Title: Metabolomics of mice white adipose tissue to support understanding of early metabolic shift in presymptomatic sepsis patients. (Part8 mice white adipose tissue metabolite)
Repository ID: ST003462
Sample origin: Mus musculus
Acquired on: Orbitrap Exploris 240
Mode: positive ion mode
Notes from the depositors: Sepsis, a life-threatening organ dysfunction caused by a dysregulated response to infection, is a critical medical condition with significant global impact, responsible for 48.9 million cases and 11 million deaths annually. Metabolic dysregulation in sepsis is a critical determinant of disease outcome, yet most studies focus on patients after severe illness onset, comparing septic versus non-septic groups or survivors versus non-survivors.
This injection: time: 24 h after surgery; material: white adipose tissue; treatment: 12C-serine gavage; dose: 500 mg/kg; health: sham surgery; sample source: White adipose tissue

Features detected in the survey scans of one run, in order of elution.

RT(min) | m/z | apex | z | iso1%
0.14 | 159.982 | 6.2e4 | - | -
0.15 | 121.954 | 7.5e4 | - | -
0.17 | 191.972 | 3.4e5 | - | -
0.17 | 81.954 | 2.2e5 | - | -
0.17 | 88.968 | 1.5e5 | - | -
0.17 | 164.984 | 1.2e5 | - | -
0.17 | 308.900 | 1.1e5 | - | -
0.17 | 148.973 | 5.2e4 | - | -
0.19 | 79.956 | 4.9e5 | - | -
0.19 | 104.963 | 3.3e5 | - | -
0.19 | 96.982 | 2.3e5 | - | -
0.19 | 98.980 | 1.0e5 | - | -
0.19 | 118.979 | 1.0e5 | - | -
0.19 | 97.966 | 1.0e5 | - | -
0.19 | 278.889 | 7.3e4 | - | -
0.19 | 99.964 | 6.6e4 | - | -
0.19 | 246.862 | 6.1e4 | - | -
0.20 | 119.959 | 1.7e5 | - | -
0.20 | 485.811 | 9.2e4 | - | -
0.20 | 403.860 | 9.1e4 | 1 | 18
0.20 | 467.801 | 7.9e4 | - | -
0.20 | 103.979 | 7.0e4 | - | -
0.21 | 417.840 | 1.6e5 | 1 | 19
0.21 | 415.845 | 5.5e4 | - | -
0.23 | 173.029 | 2.5e5 | - | -
0.24 | 157.018 | 8.5e4 | - | -
0.28 | 431.819 | 4.7e5 | 1 | 19
0.28 | 429.824 | 1.2e5 | - | -
0.28 | 160.013 | 5.2e4 | - | -
0.32 | 158.017 | 7.7e4 | - | -
0.33 | 430.823 | 7.0e4 | - | -
0.34 | 258.901 | 8.8e4 | - | -
0.35 | 400.800 | 2.1e5 | 1 | 18
0.42 | 418.811 | 1.1e5 | - | -
0.47 | 89.964 | 5.1e5 | - | -
0.53 | 114.066 | 7.3e4 | - | -
0.55 | 132.958 | 5.2e5 | - | -
0.55 | 463.827 | 5.5e4 | - | -
0.56 | 464.825 | 5.5e4 | - | -
0.58 | 462.825 | 3.0e5 | - | -
0.58 | 154.982 | 5.2e4 | - | -
0.62 | 480.836 | 1.1e5 | - | -
0.64 | 89.964 | 6.3e5 | - | -
0.64 | 460.830 | 8.1e4 | - | -
0.68 | 463.808 | 7.2e4 | - | -
0.69 | 137.970 | 7.9e4 | - | -
0.70 | 263.889 | 2.3e5 | - | -
0.70 | 484.828 | 1.2e5 | - | -
0.70 | 482.836 | 6.7e4 | - | -
0.71 | 90.971 | 1.1e5 | - | -
0.71 | 281.899 | 7.7e4 | - | -
0.71 | 470.811 | 5.6e4 | - | -
0.73 | 172.992 | 1.8e5 | - | -
0.76 | 118.966 | 1.6e5 | - | -
0.85 | 135.969 | 4.0e5 | - | -
0.85 | 363.790 | 5.8e4 | - | -
0.86 | 264.873 | 2.9e5 | - | -
0.90 | 318.792 | 5.5e4 | - | -
0.91 | 282.883 | 1.2e5 | - | -
0.91 | 305.148 | 1.0e5 | - | -
0.91 | 265.145 | 6.5e4 | - | -
0.91 | 303.148 | 6.0e4 | - | -
0.91 | 217.239 | 5.7e4 | - | -
0.91 | 72.961 | 5.5e4 | - | -
0.91 | 293.119 | 5.4e4 | - | -
0.95 | 129.139 | 4.5e5 | - | -
0.95 | 80.049 | 2.6e5 | - | -
0.95 | 112.112 | 7.2e4 | - | -
0.95 | 252.897 | 5.7e4 | - | -
0.95 | 322.879 | 5.3e4 | - | -
0.96 | 72.081 | 4.0e5 | 1 | 4
0.96 | 248.090 | 1.9e5 | - | -
0.96 | 162.956 | 1.2e5 | - | -
0.96 | 208.087 | 1.1e5 | - | -
0.96 | 75.092 | 9.0e4 | - | -
0.96 | 250.086 | 7.9e4 | - | -
0.96 | 160.181 | 7.1e4 | - | -
0.96 | 246.090 | 6.4e4 | - | -
0.96 | 147.163 | 6.1e4 | - | -
1.01 | 102.970 | 6.4e5 | - | -
1.01 | 232.928 | 6.4e5 | - | -
1.01 | 248.900 | 6.3e5 | 1 | 5
1.01 | 116.986 | 3.9e5 | - | -
1.01 | 214.918 | 2.9e5 | - | -
1.01 | 230.890 | 1.9e5 | - | -
1.01 | 250.939 | 1.9e5 | - | -
1.01 | 119.019 | 1.9e5 | 1 | 15
1.01 | 216.951 | 1.6e5 | - | -
1.01 | 266.911 | 1.3e5 | - | -
1.01 | 362.886 | 1.2e5 | - | -
1.01 | 490.806 | 1.2e5 | - | -
1.01 | 134.996 | 1.2e5 | - | -
1.01 | 86.993 | 1.0e5 | - | -
1.01 | 378.858 | 9.5e4 | - | -
1.01 | 88.953 | 9.3e4 | - | -
1.01 | 234.961 | 9.2e4 | - | -
1.01 | 344.876 | 9.2e4 | - | -
1.01 | 120.981 | 8.9e4 | - | -
1.01 | 101.008 | 8.2e4 | - | -
1.01 | 105.003 | 8.1e4 | - | -
1.01 | 360.848 | 7.9e4 | - | -
1.01 | 506.778 | 7.6e4 | - | -
1.01 | 247.916 | 7.3e4 | - | -
1.02 | 166.986 | 9.2e4 | - | -
1.02 | 132.998 | 6.2e4 | - | -
1.05 | 115.037 | 1.4e5 | - | -
1.05 | 189.073 | 1.3e5 | - | -
1.05 | 236.072 | 5.2e4 | - | -
1.07 | 95.060 | 1.8e5 | - | -
1.07 | 261.037 | 1.6e5 | - | -
1.07 | 147.113 | 1.0e5 | - | -
1.08 | 158.964 | 4.1e5 | - | -
1.08 | 156.042 | 2.3e5 | - | -
1.08 | 304.894 | 2.2e5 | - | -
1.08 | 236.907 | 2.0e5 | - | -
1.08 | 164.930 | 1.8e5 | - | -
1.08 | 205.047 | 1.0e5 | - | -
1.08 | 140.068 | 1.0e5 | - | -
1.08 | 168.919 | 9.5e4 | - | -
1.08 | 283.019 | 9.2e4 | - | -
1.08 | 84.911 | 7.0e4 | - | -
1.09 | 120.966 | 7.5e4 | - | -
1.10 | 275.053 | 1.9e5 | - | -
1.10 | 142.026 | 1.3e5 | - | -
1.10 | 221.025 | 7.4e4 | - | -
1.10 | 243.026 | 5.5e4 | - | -
1.12 | 383.116 | 5.6e5 | - | -
1.12 | 106.050 | 4.6e5 | - | -
1.12 | 76.039 | 2.5e5 | - | -
1.12 | 88.076 | 2.4e5 | 1 | 9
1.12 | 169.986 | 1.4e5 | - | -
1.12 | 107.930 | 1.3e5 | - | -
1.12 | 181.071 | 8.7e4 | - | -
1.12 | 98.984 | 8.0e4 | - | -
1.12 | 109.028 | 6.0e4 | - | -
1.12 | 97.028 | 5.7e4 | - | -
1.13 | 133.061 | 3.2e5 | - | -
1.13 | 148.004 | 2.8e5 | - | -
1.13 | 189.160 | 2.4e5 | - | -
1.13 | 108.011 | 2.2e5 | - | -
1.13 | 170.092 | 1.7e5 | - | -
1.13 | 134.045 | 1.6e5 | - | -
1.13 | 88.039 | 1.6e5 | - | -
1.13 | 118.943 | 1.1e5 | - | -
1.13 | 87.055 | 9.0e4 | - | -
1.13 | 167.091 | 7.6e4 | - | -
1.13 | 163.978 | 7.3e4 | - | -
1.13 | 134.961 | 7.1e4 | - | -
1.14 | 310.935 | 4.3e5 | - | -
1.14 | 344.915 | 3.2e5 | - | -
1.14 | 346.912 | 3.0e5 | - | -
1.14 | 196.968 | 2.9e5 | - | -
1.14 | 251.037 | 1.8e5 | - | -
1.14 | 206.055 | 1.4e5 | - | -
1.14 | 304.956 | 9.6e4 | - | -
1.14 | 114.066 | 9.4e4 | - | -
1.14 | 273.969 | 9.2e4 | - | -
1.14 | 127.021 | 5.5e4 | - | -
1.14 | 326.938 | 5.4e4 | - | -
1.15 | 216.063 | 5.1e5 | - | -
1.15 | 198.053 | 1.4e5 | - | -
1.15 | 86.096 | 1.3e5 | - | -
1.15 | 110.027 | 1.1e5 | - | -
1.15 | 283.998 | 6.3e4 | - | -
1.16 | 90.055 | 5.5e5 | - | -
1.18 | 101.071 | 1.4e5 | - | -
1.20 | 120.102 | 4.3e5 | - | -
1.20 | 120.066 | 1.7e5 | - | -
1.20 | 119.959 | 1.7e5 | - | -
1.20 | 132.066 | 1.0e5 | - | -
1.20 | 116.962 | 5.5e4 | - | -
1.21 | 357.027 | 5.5e5 | - | -
1.21 | 358.035 | 3.8e5 | - | -
1.21 | 346.998 | 3.5e5 | - | -
1.21 | 348.007 | 2.9e5 | - | -
1.21 | 76.076 | 2.5e5 | - | -
1.21 | 296.066 | 1.8e5 | - | -
1.21 | 348.995 | 1.2e5 | - | -
1.21 | 102.055 | 1.2e5 | - | -
1.21 | 252.897 | 7.7e4 | - | -
1.22 | 310.103 | 5.3e5 | - | -
1.22 | 140.143 | 3.7e5 | 1 | 8
1.22 | 88.076 | 2.7e5 | - | -
1.22 | 180.087 | 2.5e5 | - | -
1.22 | 106.086 | 2.3e5 | - | -
1.22 | 135.081 | 2.2e5 | - | -
1.22 | 125.001 | 1.9e5 | - | -
1.22 | 219.027 | 1.1e5 | - | -
1.22 | 253.017 | 9.3e4 | - | -
1.22 | 107.086 | 8.9e4 | - | -
1.22 | 145.050 | 7.0e4 | - | -
1.22 | 71.073 | 6.9e4 | - | -
1.22 | 124.998 | 6.8e4 | - | -
1.22 | 152.086 | 6.0e4 | - | -
1.22 | 252.144 | 5.9e4 | - | -
1.22 | 85.028 | 5.8e4 | - | -
1.22 | 224.094 | 5.8e4 | - | -
1.22 | 88.070 | 5.8e4 | - | -
1.22 | 280.995 | 5.6e4 | - | -
1.23 | 198.097 | 3.7e5 | 1 | 7
1.23 | 104.071 | 1.6e5 | - | -
1.23 | 163.060 | 5.4e4 | - | -
1.25 | 160.097 | 1.5e5 | - | -
1.26 | 90.091 | 4.1e5 | - | -
1.26 | 148.114 | 1.6e5 | - | -
1.26 | 505.830 | 1.6e5 | 1 | 28
1.27 | 120.102 | 4.2e5 | 1 | 9
1.29 | 150.113 | 3.1e5 | - | -
1.30 | 462.825 | 2.0e5 | 1 | 18
1.30 | 159.076 | 1.2e5 | - | -
1.30 | 176.103 | 9.0e4 | - | -
1.30 | 463.808 | 5.5e4 | - | -
1.31 | 241.130 | 1.5e5 | - | -
1.31 | 118.061 | 1.2e5 | - | -
1.31 | 484.828 | 7.5e4 | 1 | 23
1.31 | 480.836 | 6.7e4 | - | -
1.32 | 164.128 | 2.5e5 | - | -
1.32 | 173.042 | 1.2e5 | - | -
1.32 | 400.800 | 7.6e4 | 1 | 21
1.32 | 168.087 | 6.3e4 | - | -
1.32 | 281.899 | 5.2e4 | - | -
1.33 | 204.087 | 1.9e5 | - | -
1.33 | 79.956 | 1.1e5 | - | -
1.33 | 186.076 | 8.8e4 | - | -
1.33 | 138.055 | 5.2e4 | - | -
1.33 | 168.066 | 5.2e4 | - | -
1.34 | 89.964 | 6.4e5 | - | -
1.37 | 115.037 | 5.7e5 | - | -
1.37 | 192.979 | 4.8e5 | - | -
1.37 | 73.969 | 4.0e5 | - | -
1.37 | 292.904 | 1.2e5 | - | -
1.38 | 80.049 | 2.8e5 | - | -
1.38 | 193.151 | 2.8e5 | - | -
1.38 | 118.943 | 2.5e5 | - | -
1.38 | 68.129 | 1.7e5 | - | -
1.38 | 66.115 | 1.4e5 | - | -
1.38 | 90.948 | 8.9e4 | - | -
1.39 | 85.028 | 4.8e5 | - | -
1.39 | 68.130 | 3.1e5 | - | -
1.39 | 66.116 | 2.8e5 | - | -
1.39 | 134.961 | 2.4e5 | - | -
1.39 | 119.959 | 2.2e5 | - | -
1.39 | 115.963 | 1.3e5 | - | -
1.39 | 271.093 | 1.2e5 | - | -
1.39 | 72.937 | 1.2e5 | - | -
1.39 | 75.969 | 1.0e5 | - | -
1.40 | 88.076 | 4.9e5 | - | -
1.40 | 102.091 | 4.2e5 | - | -
1.40 | 163.110 | 2.4e5 | - | -
1.40 | 159.946 | 9.3e4 | - | -
1.40 | 136.986 | 7.5e4 | - | -
1.41 | 203.086 | 3.5e5 | - | -
1.41 | 215.093 | 1.4e5 | - | -
1.42 | 84.044 | 3.1e5 | - | -
1.42 | 203.081 | 1.1e5 | - | -
1.43 | 247.042 | 7.6e4 | - | -
1.43 | 203.223 | 6.3e4 | - | -
1.43 | 187.058 | 5.2e4 | - | -
1.45 | 182.102 | 1.3e5 | - | -
1.45 | 165.076 | 1.1e5 | - | -
1.46 | 360.150 | 1.6e5 | 1 | 17
1.46 | 252.144 | 1.1e5 | - | -
1.46 | 365.105 | 5.9e4 | - | -
1.47 | 70.065 | 6.4e5 | - | -
1.47 | 204.087 | 3.7e5 | - | -
1.47 | 186.076 | 1.6e5 | - | -
1.47 | 244.079 | 8.3e4 | - | -
1.47 | 168.066 | 7.9e4 | - | -
1.47 | 222.097 | 6.5e4 | - | -
1.47 | 162.076 | 6.3e4 | - | -
1.47 | 126.055 | 5.3e4 | - | -
1.49 | 138.055 | 3.4e5 | - | -
1.52 | 111.055 | 1.2e5 | - | -
1.52 | 136.953 | 5.2e4 | - | -
1.53 | 187.058 | 8.0e4 | - | -
1.54 | 80.049 | 3.9e5 | - | -
1.54 | 252.144 | 3.2e5 | - | -
1.54 | 163.940 | 2.5e5 | - | -
1.54 | 133.074 | 2.4e5 | - | -
1.54 | 177.956 | 2.1e5 | - | -
1.54 | 88.022 | 1.3e5 | - | -
1.54 | 166.107 | 9.1e4 | - | -
1.54 | 112.051 | 7.4e4 | - | -
1.54 | 363.790 | 7.2e4 | - | -
1.54 | 146.938 | 6.8e4 | - | -
1.54 | 164.948 | 6.7e4 | - | -
1.54 | 181.951 | 6.3e4 | - | -
1.54 | 281.876 | 5.4e4 | - | -
1.55 | 87.044 | 5.6e5 | - | -
1.55 | 162.956 | 5.3e5 | - | -
1.55 | 83.060 | 2.7e5 | - | -
1.55 | 172.992 | 2.1e5 | - | -
1.55 | 144.102 | 1.9e5 | - | -
1.55 | 90.971 | 1.3e5 | - | -
1.55 | 130.086 | 1.0e5 | - | -
1.55 | 72.961 | 9.3e4 | - | -
1.55 | 94.065 | 7.5e4 | - | -
1.55 | 184.073 | 6.8e4 | - | -
1.55 | 143.082 | 6.3e4 | - | -
1.55 | 279.884 | 5.7e4 | - | -
1.55 | 152.071 | 5.6e4 | - | -
1.57 | 215.016 | 1.3e5 | - | -
1.60 | 80.049 | 3.8e5 | - | -
1.61 | 186.106 | 1.5e5 | - | -
1.61 | 365.105 | 1.1e5 | - | -
1.61 | 292.018 | 1.0e5 | - | -
1.61 | 132.102 | 9.5e4 | - | -
1.61 | 608.089 | 5.8e4 | - | -
1.61 | 360.150 | 5.3e4 | - | -
1.64 | 90.091 | 5.9e4 | - | -
1.71 | 79.956 | 1.3e5 | - | -
1.72 | 248.113 | 6.6e4 | - | -
1.72 | 141.066 | 6.0e4 | - | -
1.74 | 127.073 | 3.5e5 | - | -
1.75 | 203.150 | 1.2e5 | - | -
1.79 | 470.811 | 6.4e4 | - | -
1.80 | 72.081 | 9.0e4 | - | -
1.80 | 480.836 | 7.8e4 | - | -
1.80 | 148.097 | 7.4e4 | - | -
1.80 | 179.974 | 6.2e4 | - | -
1.81 | 463.808 | 7.2e4 | - | -
1.81 | 197.985 | 5.7e4 | - | -
1.82 | 72.081 | 3.3e5 | - | -
1.82 | 462.825 | 2.2e5 | 1 | 20
1.82 | 485.811 | 8.2e4 | - | -
1.82 | 79.042 | 6.4e4 | - | -
1.82 | 159.113 | 5.8e4 | - | -
1.83 | 114.091 | 3.0e5 | - | -
1.84 | 400.800 | 1.0e5 | 1 | 22
1.84 | 102.055 | 5.5e4 | - | -
1.85 | 431.819 | 1.1e5 | - | -
1.86 | 265.112 | 1.8e5 | - | -
1.86 | 101.060 | 1.3e5 | - | -
1.88 | 256.275 | 5.2e5 | - | -
1.88 | 73.969 | 3.3e5 | - | -
1.88 | 132.958 | 3.0e5 | - | -
1.88 | 189.073 | 1.9e5 | - | -
1.88 | 173.165 | 1.1e5 | - | -
1.88 | 295.892 | 5.3e4 | - | -
1.88 | 131.070 | 5.2e4 | - | -
1.89 | 167.091 | 4.0e5 | 1 | 9
1.89 | 140.143 | 2.5e5 | - | -
1.89 | 159.013 | 1.2e5 | - | -
1.89 | 282.290 | 1.1e5 | - | -
1.89 | 325.043 | 9.8e4 | - | -
1.89 | 460.829 | 5.7e4 | - | -
1.89 | 173.961 | 5.7e4 | - | -
1.90 | 381.800 | 7.2e4 | - | -
1.90 | 75.044 | 6.3e4 | - | -
1.92 | 116.071 | 3.7e5 | - | -
1.92 | 130.050 | 3.0e5 | - | -
1.92 | 88.112 | 5.4e4 | - | -
1.93 | 79.021 | 9.2e4 | - | -
1.93 | 145.050 | 7.1e4 | - | -
1.96 | 212.113 | 1.1e5 | - | -
1.96 | 217.068 | 9.8e4 | - | -
1.97 | 150.969 | 1.8e5 | - | -
1.98 | 212.139 | 5.9e4 | - | -
1.99 | 104.963 | 7.6e4 | - | -
2.02 | 229.227 | 7.7e4 | - | -
2.03 | 88.076 | 2.7e5 | - | -
2.09 | 190.964 | 1.2e5 | - | -
2.09 | 308.899 | 1.0e5 | - | -
2.12 | 88.076 | 2.6e5 | - | -
2.13 | 146.118 | 1.6e5 | - | -
2.14 | 101.060 | 1.1e5 | - | -
2.14 | 81.954 | 6.9e4 | - | -
2.16 | 176.984 | 8.6e4 | - | -
2.17 | 96.044 | 1.1e5 | - | -
2.23 | 141.959 | 1.9e5 | - | -
2.23 | 159.969 | 8.7e4 | - | -
2.23 | 88.039 | 7.3e4 | - | -
2.24 | 113.964 | 6.0e4 | - | -
2.26 | 185.185 | 7.8e4 | - | -
2.33 | 150.058 | 1.5e5 | - | -
2.45 | 205.121 | 5.2e4 | - | -
2.46 | 145.050 | 1.8e5 | - | -
2.46 | 85.028 | 1.4e5 | - | -
2.47 | 308.091 | 2.4e5 | 1 | 9
2.49 | 192.159 | 7.6e4 | - | -
2.54 | 88.076 | 2.5e5 | - | -
2.62 | 130.050 | 2.2e5 | 1 | 7
2.66 | 86.096 | 2.5e5 | 1 | 7
2.66 | 116.071 | 2.4e5 | 1 | 6
2.71 | 87.968 | 5.2e4 | - | -
2.89 | 192.159 | 1.5e5 | - | -
2.97 | 246.862 | 6.3e4 | - | -
3.02 | 135.969 | 4.3e5 | - | -
3.02 | 470.812 | 6.5e4 | - | -
3.04 | 484.828 | 1.3e5 | - | -
3.19 | 137.970 | 9.5e4 | - | -
3.25 | 96.982 | 7.0e4 | - | -
3.28 | 112.051 | 5.0e5 | 1 | 5
3.30 | 244.093 | 2.8e5 | 1 | 11
3.30 | 139.050 | 5.7e4 | - | -
3.38 | 336.803 | 5.8e4 | - | -
3.39 | 281.899 | 1.0e5 | - | -
3.54 | 107.070 | 4.3e5 | 1 | 4
3.54 | 89.060 | 2.6e5 | - | -
3.54 | 124.097 | 1.1e5 | - | -
